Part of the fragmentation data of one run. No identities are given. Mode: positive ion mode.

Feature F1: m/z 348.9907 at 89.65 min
95.0847 (63), 104.9918 (62), 106.8572 (42), 107.0858 (52), 112.0757 (100), 123.0801 (65), 123.1165 (60), 149.1326 (46), 184.9848 (86), 187.8185 (40), 188.9298 (41), 223.0511 (44), 288.9824 (69)

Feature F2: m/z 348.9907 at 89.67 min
123.1613 (19), 133.0370 (11), 150.9298 (12), 168.1854 (8), 199.1961 (12), 203.1302 (16), 205.0497 (18), 225.0210 (10), 237.1038 (9), 243.0847 (18), 263.0467 (15), 263.9184 (12), 267.0768 (31), 273.0583 (8), 275.1541 (14), 288.0838 (9), 289.1483 (42), 291.1947 (43), 292.2927 (25), 303.3130 (26), 304.3266 (12), 305.1866 (16), 306.0309 (10), 313.1146 (22), 319.0475 (8), 330.2526 (47), 331.2556 (100), 332.3305 (19)

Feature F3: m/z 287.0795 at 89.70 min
105.0233 (8), 135.0817 (6), 137.0265 (6), 146.9797 (3), 177.0318 (100), 195.0952 (4), 205.1670 (10), 213.1982 (4), 224.9582 (5), 227.1855 (17), 241.1765 (11), 243.1647 (3), 268.0009 (4), 269.1331 (31), 270.0695 (7)

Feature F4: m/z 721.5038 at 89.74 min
361.1070 (10), 419.2542 (9), 433.2075 (11), 463.2809 (11), 465.3464 (18), 473.2755 (10), 533.4081 (22), 557.0980 (9), 580.5236 (11), 589.4918 (8), 595.4203 (10), 601.4680 (11), 606.4548 (20), 617.2992 (9), 623.5353 (15), 633.3174 (16), 635.0583 (16), 636.2009 (20), 639.1654 (17), 647.5736 (8), 661.3650 (62), 675.9510 (10), 676.9121 (18), 679.1559 (14), 685.4480 (13), 703.4265 (100), 704.3357 (11), 705.0748 (9)

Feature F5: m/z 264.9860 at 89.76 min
95.0851 (4), 97.1009 (5), 109.1007 (4), 111.1164 (3), 121.1008 (4), 135.1163 (4), 221.9915 (5), 222.9757 (100), 223.9771 (65), 224.9777 (20), 247.2409 (13), 264.9859 (86)

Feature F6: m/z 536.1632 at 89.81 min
147.0653 (4), 149.0443 (72), 167.0548 (12), 221.0833 (15), 223.0626 (12), 225.0414 (6), 239.0932 (8), 281.0501 (91), 299.0605 (100), 326.9640 (6), 341.0160 (11), 344.9749 (36), 359.0275 (16), 415.0347 (33), 417.8566 (10), 476.8678 (4)

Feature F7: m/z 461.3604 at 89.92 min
123.0497 (14), 141.0978 (27), 155.1788 (15), 251.1455 (9), 255.1208 (35), 285.2235 (10), 289.2011 (41), 303.2192 (50), 307.1852 (28), 313.1619 (9), 321.1421 (19), 329.2681 (23), 373.2740 (19), 375.8937 (25), 378.9987 (43), 383.2570 (11), 387.2769 (37), 389.7566 (9), 401.2734 (85), 402.1774 (10), 403.2728 (40), 404.2136 (14), 405.4227 (14), 417.2024 (19), 419.1833 (13), 425.2621 (14), 443.3348 (100), 444.2379 (30)

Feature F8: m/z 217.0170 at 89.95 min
128.9853 (16), 133.1028 (10), 135.1780 (6), 143.0669 (11), 147.1055 (10), 155.0406 (57), 156.1940 (13), 157.1292 (96), 159.0902 (7), 161.1845 (5), 173.1028 (69), 176.0175 (10), 181.1180 (13), 185.0643 (7), 199.0926 (100)

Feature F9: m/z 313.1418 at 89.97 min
115.1359 (8), 137.1165 (7), 148.9671 (24), 153.0842 (8), 181.1176 (31), 183.0612 (40), 195.1136 (11), 201.1444 (28), 203.0893 (9), 205.0340 (49), 225.1264 (18), 231.0820 (17), 239.2027 (24), 243.2523 (8), 253.0850 (22), 254.1524 (20), 255.2119 (15), 257.3244 (12), 259.0343 (13), 267.2625 (31), 269.0078 (9), 271.2621 (13), 277.1772 (10), 278.2446 (8), 281.2916 (30), 285.1637 (7), 295.1886 (100), 296.2571 (12)

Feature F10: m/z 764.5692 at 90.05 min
184.0894 (7), 468.3914 (4), 508.2645 (4), 576.2554 (4), 579.6069 (4), 605.5981 (4), 623.5350 (100), 624.5039 (5), 665.4926 (4), 679.2648 (5), 704.3616 (4), 706.8771 (5), 720.3116 (3), 746.4811 (16), 747.4189 (12)

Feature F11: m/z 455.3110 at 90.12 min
209.0577 (2), 251.1017 (1), 261.0655 (2), 267.1248 (1), 281.2245 (2), 295.1439 (3), 315.0721 (5), 325.1990 (2), 329.1435 (5), 339.2479 (2), 341.2015 (2), 349.0318 (2), 367.1862 (3), 370.1506 (2), 371.2491 (2), 373.1051 (4), 379.0528 (2), 381.2218 (3), 383.0905 (2), 395.2499 (7), 397.2139 (6), 399.1349 (1), 411.0308 (2), 412.9387 (3), 419.2972 (2), 437.2885 (10), 438.3416 (8), 455.3083 (100)

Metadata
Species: Mus musculus
Mass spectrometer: LTQ Orbitrap Velos
Preparation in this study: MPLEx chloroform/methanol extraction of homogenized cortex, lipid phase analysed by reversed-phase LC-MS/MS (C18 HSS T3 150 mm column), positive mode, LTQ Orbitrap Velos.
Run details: strain: C57BL/6J; method: LC-MS/MS lipidomics, positive mode, C18 150 mm; extract: MPLEx chloroform/methanol, lipid phase; treatment: West Nile virus E218A mutant; material: brain cortex; time: 1 days
Dataset: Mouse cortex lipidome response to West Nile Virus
